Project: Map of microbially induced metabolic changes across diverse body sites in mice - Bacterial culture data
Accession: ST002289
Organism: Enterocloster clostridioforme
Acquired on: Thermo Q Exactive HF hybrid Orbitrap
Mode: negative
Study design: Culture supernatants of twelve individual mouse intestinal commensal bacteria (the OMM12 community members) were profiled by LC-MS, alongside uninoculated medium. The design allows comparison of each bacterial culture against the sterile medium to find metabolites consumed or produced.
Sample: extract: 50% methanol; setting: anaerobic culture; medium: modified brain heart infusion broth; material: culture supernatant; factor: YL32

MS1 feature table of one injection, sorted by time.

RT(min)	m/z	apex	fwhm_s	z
5.69	376.150	4.0e4	4	-
5.69	227.049	3.9e4	5	-
5.69	453.208	3.4e4	5	1
5.69	368.192	3.3e4	5	1
5.69	263.102	2.9e4	5	-
5.69	414.197	2.6e4	4	-
5.69	273.144	1.3e4	7	-
5.69	216.050	1.3e4	6	-
5.69	263.139	1.1e4	4	-
5.70	331.103	6.0e4	20	1
5.70	173.056	5.8e4	8	-
5.70	320.074	5.3e4	72	1
5.70	425.239	3.1e4	5	1
5.70	257.113	2.8e4	6	-
5.70	305.097	1.2e4	10	-
5.70	144.977	1.1e4	45	-
5.70	398.155	9.9e3	5	-
5.71	275.069	1.2e4	5	-
5.72	332.124	9.3e4	5	1
5.72	146.982	1.8e4	28	-
5.74	217.047	6.7e4	14	1
5.74	227.076	5.1e4	11	-
5.74	260.915	3.8e4	47	-
5.74	284.098	3.3e4	73	-
5.74	140.985	2.9e4	69	-
5.74	249.805	1.3e4	27	-
5.74	388.062	1.3e4	31	-
5.74	302.134	1.1e4	4	-
5.74	308.983	1.1e4	18	-
5.74	466.228	9.8e3	6	-
5.75	271.102	4.4e4	8	1
5.75	98.971	3.9e4	42	-
5.75	101.980	2.1e4	29	-
5.75	262.910	1.5e4	35	-
5.76	112.051	3.8e4	5	-
5.76	432.028	1.2e4	43	-
5.76	124.062	1.1e4	9	-
5.76	374.210	1.0e4	7	-
5.76	159.040	9.8e3	14	-
5.77	157.025	4.8e4	5	-
5.77	113.035	1.9e4	6	-
5.77	159.867	1.8e4	30	-
5.77	204.050	1.3e4	8	-
5.79	362.134	2.6e4	5	-
5.79	332.107	1.3e4	52	-
5.79	254.012	1.1e4	5	-
5.79	179.879	1.1e4	30	-
5.80	427.218	3.3e4	5	1
5.80	152.057	2.0e4	10	-
5.80	295.140	1.4e4	5	-
5.81	261.108	2.9e4	6	-
5.81	198.076	1.5e4	6	-
5.81	273.108	1.4e4	5	-
5.81	283.092	1.0e4	8	-
5.81	413.239	9.9e3	6	-
5.81	297.142	9.8e3	5	-
5.82	369.176	3.2e4	5	1
5.82	468.244	1.5e4	9	-
5.82	269.149	1.3e4	6	-
5.82	378.163	1.2e4	7	-
5.84	359.084	7.4e4	4	1
5.84	425.239	6.5e4	5	1
5.84	438.111	4.5e4	6	1
5.84	137.986	1.1e4	8	-
5.85	376.150	2.7e4	4	-
5.85	158.045	1.5e4	8	-
5.85	333.129	1.4e4	8	-
5.85	260.040	1.3e4	8	-
5.85	138.859	1.2e4	32	-
5.85	439.290	1.1e4	13	-
5.85	262.038	1.1e4	5	-
5.86	136.862	9.1e4	33	-
5.86	189.051	4.0e4	5	-
5.86	227.077	3.6e4	6	-
5.86	392.142	3.0e4	5	-
5.86	136.861	2.8e4	31	-
5.86	316.096	2.7e4	4	-
5.86	146.045	2.0e4	5	-
5.86	404.144	1.7e4	4	-
5.86	438.147	1.2e4	5	-
5.86	372.139	1.1e4	6	-
5.88	396.137	4.1e4	5	1
5.88	350.132	3.0e4	5	-
5.88	364.126	2.1e4	5	-
5.88	428.074	1.2e4	5	-
5.88	413.166	1.2e4	3	-
5.89	187.071	2.5e4	7	-
5.89	376.222	2.3e4	5	-
5.89	145.941	2.2e4	28	-
5.89	326.109	1.9e4	5	-
5.89	360.122	1.7e4	4	-
5.89	277.069	1.3e4	5	-
5.89	309.080	1.1e4	5	-
5.89	338.108	1.0e4	13	-
5.90	185.949	2.8e4	21	-
5.90	338.857	1.7e4	23	-
5.90	287.098	1.2e4	5	-
5.90	174.001	1.1e4	28	-
5.91	188.948	4.7e4	27	-
5.91	189.931	3.4e4	32	-
